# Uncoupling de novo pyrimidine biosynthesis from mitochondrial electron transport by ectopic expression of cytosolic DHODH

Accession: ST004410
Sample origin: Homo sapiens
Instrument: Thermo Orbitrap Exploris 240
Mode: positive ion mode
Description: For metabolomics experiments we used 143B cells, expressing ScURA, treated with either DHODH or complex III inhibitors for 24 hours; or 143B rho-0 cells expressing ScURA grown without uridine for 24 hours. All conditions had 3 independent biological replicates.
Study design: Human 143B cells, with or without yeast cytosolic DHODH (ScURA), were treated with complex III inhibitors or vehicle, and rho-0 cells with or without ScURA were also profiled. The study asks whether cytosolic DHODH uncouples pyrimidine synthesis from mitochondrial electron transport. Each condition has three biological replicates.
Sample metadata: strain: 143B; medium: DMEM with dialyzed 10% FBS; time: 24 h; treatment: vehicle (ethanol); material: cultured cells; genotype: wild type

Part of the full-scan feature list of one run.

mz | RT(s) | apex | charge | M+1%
503.051 | 425 | 3.5e5 | - | -
212.098 | 425 | 2.3e5 | - | -
554.556 | 425 | 2.0e5 | - | -
415.558 | 425 | 1.1e5 | - | -
548.067 | 425 | 1.0e5 | - | -
396.045 | 425 | 7.9e4 | - | -
247.073 | 425 | 7.5e4 | - | -
282.119 | 425 | 7.4e4 | - | -
420.551 | 426 | 8.5e5 | - | -
660.064 | 426 | 6.0e5 | - | -
717.078 | 426 | 1.8e5 | - | -
452.045 | 426 | 1.7e5 | - | -
711.111 | 426 | 1.4e5 | - | -
666.055 | 426 | 1.3e5 | - | -
252.145 | 426 | 1.3e5 | - | -
500.055 | 426 | 1.1e5 | - | -
79.007 | 426 | 1.0e5 | - | -
210.134 | 426 | 1.0e5 | - | -
335.280 | 426 | 9.9e4 | - | -
258.083 | 426 | 9.1e4 | - | -
178.267 | 426 | 7.9e4 | - | -
79.341 | 426 | 7.5e4 | - | -
61.229 | 426 | 7.2e4 | - | -
341.053 | 426 | 6.9e4 | - | -
604.065 | 427 | 6.1e5 | - | -
469.560 | 427 | 1.1e5 | - | -
447.052 | 427 | 1.2e6 | - | -
472.556 | 427 | 3.1e5 | - | -
819.074 | 427 | 1.9e5 | - | -
713.108 | 427 | 1.5e5 | - | -
817.077 | 427 | 1.2e5 | - | -
879.067 | 427 | 1.1e5 | - | -
179.036 | 427 | 8.4e4 | - | -
213.149 | 427 | 8.1e4 | - | -
310.113 | 428 | 1.2e6 | - | -
289.041 | 428 | 1.1e6 | - | -
391.054 | 428 | 1.0e6 | - | -
417.555 | 428 | 8.7e5 | - | -
64.528 | 428 | 6.1e5 | - | -
341.045 | 428 | 5.4e5 | - | -
449.049 | 428 | 4.2e5 | - | -
871.079 | 428 | 3.8e5 | - | -
557.053 | 428 | 3.5e5 | 1 | 50
495.063 | 428 | 2.9e5 | - | -
473.554 | 428 | 2.7e5 | - | -
291.038 | 428 | 2.1e5 | - | -
474.553 | 428 | 1.9e5 | - | -
551.561 | 428 | 1.6e5 | - | -
475.551 | 428 | 1.3e5 | - | -
79.229 | 428 | 1.3e5 | - | -
346.039 | 428 | 1.2e5 | - | -
810.134 | 428 | 1.1e5 | - | -
312.165 | 428 | 1.0e5 | - | -
272.230 | 428 | 1.0e5 | - | -
61.451 | 428 | 1.0e5 | - | -
169.086 | 428 | 8.5e4 | - | -
240.152 | 428 | 7.7e4 | - | -
237.185 | 428 | 7.3e4 | - | -
607.061 | 429 | 1.1e6 | - | -
606.062 | 429 | 1.0e6 | - | -
79.452 | 429 | 8.4e5 | - | -
274.092 | 429 | 7.0e5 | 1 | 16
395.048 | 429 | 6.1e5 | - | -
292.103 | 429 | 5.2e5 | 1 | 15
874.074 | 429 | 4.9e5 | 1 | 87
183.035 | 429 | 3.0e5 | - | -
553.558 | 429 | 2.9e5 | - | -
552.559 | 429 | 2.4e5 | - | -
234.041 | 429 | 2.3e5 | - | -
606.561 | 429 | 1.6e5 | - | -
194.070 | 429 | 1.4e5 | - | -
823.067 | 429 | 1.2e5 | - | -
61.562 | 429 | 9.2e4 | - | -
418.054 | 429 | 8.9e4 | - | -
143.064 | 429 | 7.5e4 | - | -
149.081 | 429 | 7.1e4 | - | -
393.051 | 430 | 1.1e6 | - | -
501.054 | 430 | 7.7e5 | - | -
609.058 | 430 | 5.8e5 | - | -
872.077 | 430 | 5.4e5 | - | -
873.076 | 430 | 4.8e5 | - | -
603.066 | 430 | 4.7e5 | - | -
79.674 | 430 | 4.4e5 | - | -
310.550 | 430 | 3.5e5 | - | -
877.070 | 430 | 2.4e5 | - | -
505.049 | 430 | 1.7e5 | - | -
79.896 | 430 | 1.7e5 | - | -
390.055 | 430 | 1.1e5 | - | -
825.065 | 430 | 9.4e4 | - | -
601.070 | 430 | 9.3e4 | - | -
78.564 | 430 | 9.2e4 | - | -
201.112 | 430 | 9.1e4 | - | -
282.155 | 430 | 8.2e4 | - | -
177.769 | 430 | 7.9e4 | - | -
871.578 | 430 | 7.0e4 | - | -
499.057 | 431 | 1.1e6 | - | -
79.230 | 431 | 1.1e6 | - | -
550.063 | 431 | 9.8e5 | - | -
79.008 | 431 | 8.7e5 | - | -
450.048 | 431 | 6.1e5 | - | -
311.549 | 431 | 5.8e5 | - | -
312.547 | 431 | 5.6e5 | - | -
337.052 | 431 | 5.5e5 | - | -
421.549 | 431 | 4.5e5 | - | -
78.786 | 431 | 4.2e5 | - | -
367.548 | 431 | 2.5e5 | - | -
870.080 | 431 | 2.2e5 | - | -
363.554 | 431 | 2.1e5 | - | -
88.064 | 431 | 1.8e5 | - | -
311.117 | 431 | 1.7e5 | - | -
715.023 | 431 | 1.4e5 | - | -
446.553 | 431 | 1.3e5 | - | -
578.560 | 431 | 1.2e5 | - | -
875.571 | 431 | 1.0e5 | - | -
368.546 | 431 | 9.5e4 | - | -
872.576 | 431 | 9.4e4 | - | -
716.563 | 431 | 9.3e4 | - | -
204.123 | 431 | 8.3e4 | - | -
178.767 | 431 | 7.0e4 | - | -
104.107 | 432 | 1.2e6 | - | -
605.064 | 432 | 1.0e6 | - | -
497.060 | 432 | 7.7e5 | - | -
442.060 | 432 | 7.6e5 | - | -
365.550 | 432 | 5.4e5 | - | -
232.044 | 432 | 4.5e5 | - | -
443.058 | 432 | 4.2e5 | - | -
389.057 | 432 | 3.8e5 | - | -
397.045 | 432 | 2.5e5 | - | -
286.044 | 432 | 1.8e5 | - | -
180.038 | 432 | 1.5e5 | - | -
343.042 | 432 | 1.3e5 | - | -
602.068 | 432 | 1.3e5 | - | -
350.290 | 432 | 1.1e5 | - | -
178.268 | 432 | 9.1e4 | - | -
343.006 | 432 | 7.8e4 | - | -
344.042 | 433 | 8.4e5 | - | -
230.047 | 433 | 3.8e5 | - | -
549.065 | 433 | 3.7e5 | - | -
664.058 | 433 | 2.6e5 | - | -
178.041 | 433 | 1.9e5 | - | -
714.565 | 433 | 1.6e5 | - | -
607.560 | 433 | 1.4e5 | - | -
258.148 | 433 | 9.2e4 | - | -
249.070 | 433 | 7.8e4 | - | -
171.113 | 434 | 1.1e6 | - | -
718.058 | 434 | 7.2e5 | - | -
608.059 | 434 | 7.2e5 | - | -
556.055 | 434 | 7.0e5 | - | -
723.053 | 434 | 3.8e5 | - | -
876.071 | 434 | 3.5e5 | - | -
656.070 | 434 | 3.2e5 | - | -
708.074 | 434 | 2.7e5 | - | -
610.057 | 434 | 2.6e5 | - | -
105.090 | 434 | 1.2e5 | - | -
198.097 | 435 | 9.9e5 | - | -
180.087 | 435 | 6.4e5 | - | -
145.050 | 435 | 2.3e5 | - | -
179.091 | 435 | 1.9e5 | - | -
271.227 | 436 | 5.6e5 | - | -
120.062 | 436 | 4.2e5 | - | -
128.071 | 436 | 1.7e5 | - | -
120.068 | 437 | 9.4e5 | - | -
230.096 | 437 | 8.9e5 | - | -
436.084 | 437 | 8.5e5 | - | -
120.068 | 437 | 8.4e5 | - | -
416.097 | 437 | 8.2e5 | - | -
335.095 | 437 | 7.9e5 | - | -
299.258 | 437 | 5.1e5 | - | -
251.017 | 437 | 4.1e5 | - | -
211.962 | 437 | 3.7e5 | - | -
166.063 | 437 | 3.5e5 | - | -
132.066 | 437 | 3.3e5 | - | -
269.211 | 437 | 3.1e5 | - | -
71.073 | 437 | 2.7e5 | - | -
406.132 | 437 | 2.6e5 | - | -
258.331 | 437 | 2.6e5 | - | -
285.206 | 437 | 2.5e5 | - | -
365.106 | 437 | 2.4e5 | - | -
98.060 | 437 | 1.9e5 | - | -
166.107 | 437 | 1.9e5 | - | -
168.123 | 437 | 1.5e5 | - | -
162.076 | 437 | 1.4e5 | - | -
183.102 | 437 | 1.4e5 | - | -
349.118 | 438 | 8.8e5 | - | -
124.999 | 438 | 8.8e5 | - | -
552.147 | 438 | 6.8e5 | - | -
208.061 | 438 | 6.6e5 | - | -
269.094 | 438 | 6.5e5 | - | -
446.160 | 438 | 6.2e5 | - | -
71.073 | 438 | 5.8e5 | - | -
226.925 | 438 | 5.7e5 | - | -
98.985 | 438 | 5.2e5 | - | -
98.984 | 438 | 5.0e5 | - | -
64.778 | 438 | 4.3e5 | - | -
86.096 | 438 | 4.1e5 | - | -
86.097 | 438 | 3.2e5 | - | -
213.095 | 438 | 3.0e5 | - | -
257.891 | 438 | 3.0e5 | - | -
397.646 | 438 | 2.9e5 | - | -
375.199 | 438 | 2.7e5 | - | -
